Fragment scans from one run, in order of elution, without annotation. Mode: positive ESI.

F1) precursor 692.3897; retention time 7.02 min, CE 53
109.0601 (22)
111.0417 (52)
114.0591 (49)
115.0540 (100)
123.0786 (13)
127.0353 (12)
133.0939 (12)
175.0920 (14)
366.0672 (12)
521.2275 (11)

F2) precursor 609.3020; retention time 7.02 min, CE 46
114.0578 (3)
115.0549 (28)
116.0570 (3)
125.0575 (3)
156.0892 (4)
158.0806 (4)
297.2077 (3)
305.1220 (3)
333.1144 (3)
609.3006 (100)

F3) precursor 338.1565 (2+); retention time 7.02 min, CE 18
133.0830 (15)
293.0982 (11)
308.0870 (10)
323.1115 (45)
338.1555 (58)
340.1111 (11)
478.2269 (11)
566.2766 (15)
653.3272 (100)
654.3280 (34)

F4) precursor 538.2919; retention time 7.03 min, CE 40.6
106.0707 (18)
107.0238 (35)
119.0822 (100)
120.0873 (23)
133.0811 (24)
145.0151 (18)
149.9601 (15)
183.9446 (13)
188.0706 (14)
304.9843 (13)

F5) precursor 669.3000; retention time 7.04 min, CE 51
103.0364 (100)
133.0829 (25)
145.0125 (13)
153.0974 (13)
177.0402 (18)
189.0366 (16)
321.1109 (33)
333.0323 (16)
384.7919 (27)
611.3583 (13)

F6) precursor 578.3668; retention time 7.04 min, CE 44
114.0895 (97)
133.0840 (59)
295.1129 (44)
309.1295 (60)
319.0976 (66)
335.1316 (100)
514.1981 (49)
531.1912 (56)
534.2210 (68)
545.2071 (45)

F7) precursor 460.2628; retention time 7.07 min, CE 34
107.0834 (13)
111.0416 (6)
119.0836 (100)
120.0869 (3)
135.0770 (26)
136.0816 (4)

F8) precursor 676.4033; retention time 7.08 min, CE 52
111.4298 (6)
113.0564 (55)
133.0832 (100)
133.1762 (20)

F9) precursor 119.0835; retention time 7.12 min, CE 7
103.0531 (3)
104.0597 (8)
117.0687 (11)
119.0833 (100)

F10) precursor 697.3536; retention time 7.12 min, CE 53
111.0400 (1)
131.0466 (1)
133.0831 (3)
136.0896 (1)
143.0673 (1)
155.0682 (1)
157.0699 (2)
160.0718 (1)
325.9593 (1)
697.3525 (100)

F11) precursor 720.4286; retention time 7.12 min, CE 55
111.0428 (100)
111.9757 (81)
112.0442 (34)
113.0580 (47)
133.0787 (44)
259.0762 (46)
264.9562 (37)
452.7248 (53)
531.8740 (32)
538.1633 (25)

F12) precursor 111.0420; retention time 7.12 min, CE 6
110.0575 (1)
111.0423 (100)
111.0775 (1)

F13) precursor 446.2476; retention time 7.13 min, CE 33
107.0831 (11)
109.0604 (4)
111.0400 (3)
111.0878 (3)
119.0828 (100)
120.0867 (14)
129.0531 (6)
133.0610 (4)
135.0778 (36)
167.1388 (2)

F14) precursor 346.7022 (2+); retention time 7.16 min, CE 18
100.0498 (32)
111.0409 (52)
115.0911 (24)
133.0848 (100)
155.0684 (29)
177.1100 (28)
188.1002 (27)
199.0919 (23)
200.0968 (24)
219.1205 (22)

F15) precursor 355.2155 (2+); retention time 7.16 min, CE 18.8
100.0485 (22)
109.0622 (20)
111.0422 (25)
122.0616 (21)
131.0679 (12)
133.0835 (100)
144.0747 (14)
155.0659 (27)
177.1088 (21)
315.2277 (37)

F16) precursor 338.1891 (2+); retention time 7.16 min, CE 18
100.0490 (32)
111.0436 (39)
125.0577 (37)
129.0512 (36)
133.0818 (100)
144.0746 (33)
306.1111 (41)
322.1017 (43)
323.1100 (76)
653.3230 (44)

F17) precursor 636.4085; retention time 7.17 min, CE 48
133.0838 (45)
135.0937 (55)
142.0613 (100)
144.0771 (44)
170.0461 (41)
207.0391 (42)
216.1256 (98)
318.2423 (34)
328.1051 (65)
384.0972 (49)

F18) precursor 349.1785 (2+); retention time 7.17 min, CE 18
111.0430 (28)
113.0563 (26)
133.0836 (100)
156.0716 (30)
306.1578 (29)
347.1620 (35)
477.2218 (47)
521.2522 (74)
565.2758 (73)
609.3009 (42)

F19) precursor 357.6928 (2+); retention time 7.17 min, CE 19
109.0628 (58)
111.0415 (38)
133.0831 (100)
155.0664 (32)
315.2269 (69)
335.1509 (29)
521.2464 (88)
565.2732 (62)
609.3004 (43)
697.3519 (31)

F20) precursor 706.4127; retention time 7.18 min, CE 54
111.0400 (34)
133.0819 (100)
145.0093 (25)
231.0907 (45)
243.1183 (40)
296.8091 (35)
330.0791 (44)
393.0674 (36)
587.9247 (24)
703.4814 (25)

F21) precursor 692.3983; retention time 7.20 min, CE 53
111.0403 (51)
125.0595 (30)
129.0490 (31)
129.0608 (15)
133.0816 (100)
155.0661 (23)
173.0748 (6)

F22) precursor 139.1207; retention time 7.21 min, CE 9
138.0508 (1)
139.0557 (1)
139.1207 (100)

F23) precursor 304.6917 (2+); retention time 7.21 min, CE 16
102.0674 (16)
103.0368 (8)
121.0969 (8)
124.0778 (19)
133.0829 (100)
177.1083 (12)
177.6191 (7)
213.1221 (10)
284.8759 (7)
303.1325 (10)

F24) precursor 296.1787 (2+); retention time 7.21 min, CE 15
102.0657 (26)
133.0636 (35)
133.0826 (100)
133.5861 (25)
173.1298 (25)
191.0918 (31)
199.1436 (24)
237.0854 (23)
265.0807 (20)
282.0848 (20)

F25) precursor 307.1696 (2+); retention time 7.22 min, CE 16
133.0838 (55)
144.0730 (18)
177.1090 (28)
214.1234 (20)
221.1310 (18)
305.1501 (16)
393.2031 (19)
437.2310 (50)
481.2541 (100)
525.2808 (66)

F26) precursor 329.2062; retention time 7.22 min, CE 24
109.0627 (100)
123.0787 (14)
145.0988 (12)
147.1132 (10)
159.1137 (9)
163.1075 (8)
173.1296 (10)
269.1854 (9)
271.1996 (11)
295.1991 (8)

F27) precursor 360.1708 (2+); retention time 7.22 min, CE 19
135.0421 (17)
301.1353 (19)
317.2413 (32)
360.1696 (52)
522.2506 (37)
566.2789 (46)
610.3049 (33)
697.3526 (100)
698.3555 (52)
699.3554 (14)

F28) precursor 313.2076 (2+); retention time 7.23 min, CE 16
102.0648 (13)
107.0469 (10)
109.0629 (100)
123.0777 (20)
124.0789 (10)
133.0840 (52)
173.1280 (11)
297.2152 (19)
313.2107 (11)
315.2269 (88)

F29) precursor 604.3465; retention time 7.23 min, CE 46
102.0866 (13)
106.9466 (61)
107.0229 (12)
108.9445 (100)
111.0439 (24)
124.1162 (17)
125.0569 (15)
133.0838 (15)
155.0604 (12)
209.0878 (13)

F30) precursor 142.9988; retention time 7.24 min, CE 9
101.0235 (77)
102.0620 (55)
102.0867 (92)
102.9505 (42)
103.0518 (100)
110.0572 (40)
111.0400 (57)
115.0612 (34)
126.0206 (56)
128.0581 (95)

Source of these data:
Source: Homo sapiens
Mass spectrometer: Agilent 6550 QTOF
Sample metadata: clinical group: unexplained infertility; method: RPLC positive mode; material: follicular fluid; fertility status: UI; sample source: Follicular fluid
Dataset: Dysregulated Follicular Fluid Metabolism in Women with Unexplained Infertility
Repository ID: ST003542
